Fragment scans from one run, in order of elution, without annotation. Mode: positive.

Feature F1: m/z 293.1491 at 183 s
Peak|mass|Intensity
1|95.050|10
2|109.065|11
3|121.102|10
4|127.050|66
5|136.076|16
6|147.092|12
7|161.096|13
8|162.092|19
9|164.131|10
10|177.102|12
11|215.119|43
12|243.113|11
13|247.106|17
14|247.144|23
15|250.964|11
16|261.123|47
17|275.065|12
18|275.103|62
19|275.139|215
20|276.122|14
21|293.150|999

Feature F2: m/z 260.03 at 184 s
Peak|mass|Intensity
1|168.964|45
2|196.960|185
3|198.975|30
4|214.970|153
5|242.017|999
6|260.028|79

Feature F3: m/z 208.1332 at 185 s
Peak|mass|Intensity
1|84.960|8
2|105.070|6
3|145.088|5
4|149.060|40
5|151.075|15
6|161.083|21
7|162.091|15
8|162.127|5
9|163.039|8
10|164.083|19
11|165.091|150
12|176.107|42
13|177.091|43
14|177.115|29
15|178.086|6
16|179.107|110
17|184.969|8
18|190.086|16
19|190.122|37
20|191.107|14
21|193.109|17
22|208.133|999

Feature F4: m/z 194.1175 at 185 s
Peak|mass|Intensity
1|107.049|38
2|121.065|15
3|135.044|449
4|149.059|17
5|166.123|39
6|170.973|18
7|176.070|22
8|176.107|17
9|194.118|999

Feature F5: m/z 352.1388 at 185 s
Peak|mass|Intensity
1|80.114|32
2|149.059|33
3|151.832|37
4|159.077|62
5|242.089|46
6|242.115|51
7|260.091|390
8|274.107|322
9|288.123|68
10|302.102|999
11|306.133|79
12|307.129|39
13|320.113|54
14|334.094|73
15|334.128|245
16|334.201|41
17|335.121|69
18|352.139|872

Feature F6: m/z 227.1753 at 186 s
Peak|mass|Intensity
1|83.086|41
2|100.112|999
3|209.165|330
4|227.175|437

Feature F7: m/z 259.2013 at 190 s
Peak|mass|Intensity
1|83.086|32
2|100.112|732
3|111.044|54
4|115.075|24
5|117.139|72
6|129.018|36
7|129.055|17
8|143.070|19
9|182.154|19
10|209.165|184
11|210.149|47
12|227.175|89
13|259.201|999

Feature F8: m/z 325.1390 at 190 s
Peak|mass|Intensity
1|119.085|53
2|124.076|58
3|136.076|46
4|145.101|45
5|159.092|63
6|173.096|79
7|175.112|50
8|188.107|51
9|189.090|55
10|190.122|72
11|191.107|142
12|215.105|63
13|218.118|65
14|234.111|58
15|236.128|46
16|261.123|137
17|262.107|420
18|271.098|48
19|279.128|72
20|280.118|79
21|289.111|146
22|290.101|72
23|293.113|139
24|293.147|46
25|307.129|581
26|307.163|54
27|308.113|209
28|325.138|999

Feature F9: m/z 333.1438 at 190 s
Peak|mass|Intensity
1|88.039|20
2|95.049|17
3|214.111|18
4|218.118|74
5|241.098|99
6|241.123|21
7|242.102|42
8|283.108|28
9|287.135|24
10|315.099|29
11|315.133|768
12|315.170|28
13|333.144|999

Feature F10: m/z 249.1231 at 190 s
Peak|mass|Intensity
1|97.065|18
2|113.060|15
3|115.075|77
4|150.078|42
5|161.096|12
6|185.107|133
7|203.081|15
8|203.121|15
9|213.102|46
10|217.097|16
11|231.113|499
12|249.123|999

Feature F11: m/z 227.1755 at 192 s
Peak|mass|Intensity
1|83.086|55
2|100.112|999
3|139.086|22
4|209.165|308
5|227.175|493

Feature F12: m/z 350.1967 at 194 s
Peak|mass|Intensity
1|96.081|21
2|110.060|15
3|173.096|15
4|182.805|14
5|223.097|15
6|304.119|22
7|332.114|27
8|332.154|20
9|333.145|19
10|350.197|999

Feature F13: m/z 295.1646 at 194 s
Peak|mass|Intensity
1|91.054|22
2|107.085|22
3|135.117|24
4|138.091|31
5|139.075|34
6|145.101|25
7|157.101|24
8|162.091|24
9|175.074|21
10|187.111|22
11|189.090|34
12|190.122|24
13|203.105|30
14|204.102|31
15|206.118|24
16|213.091|27
17|226.888|23
18|232.097|47
19|234.115|21
20|235.059|28
21|249.122|24
22|250.106|43
23|250.144|999
24|277.117|145
25|277.154|89
26|278.102|90
27|278.138|297
28|295.166|801

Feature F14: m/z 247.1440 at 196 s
Peak|mass|Intensity
1|95.049|114
2|107.073|27
3|108.081|9
4|124.087|41
5|134.096|69
6|136.076|347
7|160.112|23
8|162.092|20
9|174.091|17
10|174.128|88
11|184.112|73
12|201.092|7
13|202.123|245
14|204.102|8
15|212.107|57
16|229.099|7
17|229.133|25
18|247.144|999

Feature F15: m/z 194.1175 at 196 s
Peak|mass|Intensity
1|107.049|41
2|135.044|534
3|136.076|29
4|149.060|33
5|167.057|30
6|170.974|14
7|176.071|14
8|194.117|999

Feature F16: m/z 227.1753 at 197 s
Peak|mass|Intensity
1|83.085|49
2|100.112|999
3|209.165|347
4|227.175|433

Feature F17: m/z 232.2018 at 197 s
Peak|mass|Intensity
1|81.070|62
2|87.044|122
3|95.086|30
4|113.071|29
5|138.092|22
6|154.159|999
7|155.143|89
8|171.185|62
9|172.097|34
10|172.169|333
11|174.128|27
12|186.128|24
13|189.196|136
14|197.165|450
15|215.176|822
16|232.202|401

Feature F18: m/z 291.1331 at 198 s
Peak|mass|Intensity
1|121.065|81
2|124.076|56
3|138.092|11
4|145.101|11
5|148.075|10
6|150.055|51
7|154.086|9
8|157.101|16
9|159.080|10
10|161.059|12
11|168.065|17
12|187.087|19
13|187.112|11
14|202.123|12
15|204.102|13
16|222.857|9
17|228.103|34
18|230.118|31
19|231.112|9
20|245.128|14
21|246.113|34
22|248.129|14
23|256.096|17
24|273.087|36
25|273.123|76
26|273.161|10
27|274.107|162
28|291.133|999

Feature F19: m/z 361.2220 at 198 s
Peak|mass|Intensity
1|129.018|999
2|139.002|44
3|157.013|92
4|185.081|487
5|361.217|42

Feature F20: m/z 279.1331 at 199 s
Peak|mass|Intensity
1|87.044|21
2|105.070|25
3|145.101|22
4|146.084|52
5|147.092|223
6|149.024|204
7|159.080|20
8|173.096|28
9|175.123|65
10|188.094|91
11|188.107|59
12|203.118|478
13|216.102|75
14|218.118|23
15|219.057|108
16|229.097|52
17|233.129|32
18|234.112|111
19|235.144|24
20|247.072|94
21|247.108|999
22|261.123|174
23|262.107|76
24|279.133|617

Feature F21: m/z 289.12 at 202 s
Peak|mass|Intensity
1|197.108|10
2|210.078|7
3|225.103|9
4|243.113|8
5|244.015|9
6|245.128|66
7|271.108|326
8|271.139|21
9|289.123|999

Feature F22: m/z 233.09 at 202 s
Peak|mass|Intensity
1|84.960|17
2|99.867|17
3|173.096|21
4|189.139|90
5|215.082|521
6|233.093|999

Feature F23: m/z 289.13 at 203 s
Peak|mass|Intensity
1|84.110|39
2|123.081|41
3|127.039|43
4|147.081|39
5|171.117|60
6|187.112|38
7|245.128|64
8|271.108|999
9|271.139|82

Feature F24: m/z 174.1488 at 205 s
Peak|mass|Intensity
1|114.128|999
2|117.070|29
3|174.149|156

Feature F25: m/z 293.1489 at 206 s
Peak|mass|Intensity
1|122.060|22
2|159.117|24
3|175.112|14
4|176.107|15
5|187.112|17
6|215.106|16
7|229.133|65
8|230.082|16
9|230.119|19
10|233.095|15
11|247.107|20
12|247.144|49
13|248.128|17
14|249.123|17
15|257.128|21
16|261.123|20
17|275.105|62
18|275.139|688
19|276.123|53
20|293.149|999

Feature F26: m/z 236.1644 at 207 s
Peak|mass|Intensity
1|86.096|13
2|91.054|328
3|101.060|302
4|112.125|11
5|114.128|10
6|135.043|13
7|144.102|85
8|164.107|11
9|176.107|21
10|190.086|10
11|190.122|14
12|192.893|11
13|194.116|13
14|218.081|33
15|218.117|78
16|218.154|13
17|218.190|11
18|236.164|999

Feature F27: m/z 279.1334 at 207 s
Peak|mass|Intensity
1|149.023|166
2|163.087|999
3|190.122|22
4|219.057|90
5|230.081|125
6|234.113|22
7|235.145|27
8|247.108|66
9|248.092|343
10|261.123|121
11|279.134|564

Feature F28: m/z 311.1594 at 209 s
Peak|mass|Intensity
1|81.070|102
2|83.049|816
3|87.044|140
4|101.060|413
5|102.063|104
6|124.076|137
7|126.103|334
8|127.075|98
9|129.102|103
10|154.050|261
11|159.081|111
12|161.097|134
13|164.071|128
14|173.096|103
15|191.106|100
16|201.091|276
17|238.109|122
18|245.130|102
19|247.096|151
20|248.129|300
21|265.116|126
22|265.156|259
23|275.093|154
24|275.133|127
25|293.109|329
26|293.149|506
27|294.134|403
28|311.159|999

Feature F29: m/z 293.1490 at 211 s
Peak|mass|Intensity
1|78.972|11
2|83.049|15
3|101.024|12
4|110.060|13
5|122.060|12
6|147.081|18
7|157.102|19
8|165.055|18
9|165.103|20
10|166.086|22
11|187.074|15
12|187.112|15
13|202.085|14
14|204.139|13
15|229.135|20
16|230.115|19
17|231.149|25
18|233.128|26
19|247.098|14
20|247.144|49
21|248.091|19
22|248.127|17
23|249.160|57
24|257.127|63
25|275.104|54
26|275.139|480
27|276.122|48
28|293.149|999

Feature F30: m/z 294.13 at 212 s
Peak|mass|Intensity
1|202.123|21
2|216.101|21
3|230.117|170
4|248.129|67
5|249.125|21
6|258.113|48
7|276.091|31
8|276.122|999
9|294.133|627

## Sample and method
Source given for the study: environmental samples
Instrument: Q Exactive
Preparation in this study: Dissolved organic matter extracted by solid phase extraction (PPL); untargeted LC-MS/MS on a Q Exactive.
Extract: solid phase extraction PPL
Setting: coral reef incubation experiment
Material: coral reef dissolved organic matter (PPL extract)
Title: Coral reef DOM - REACTOME Hawaii 2017
Tags: Coral, Incubation, Marine DOM
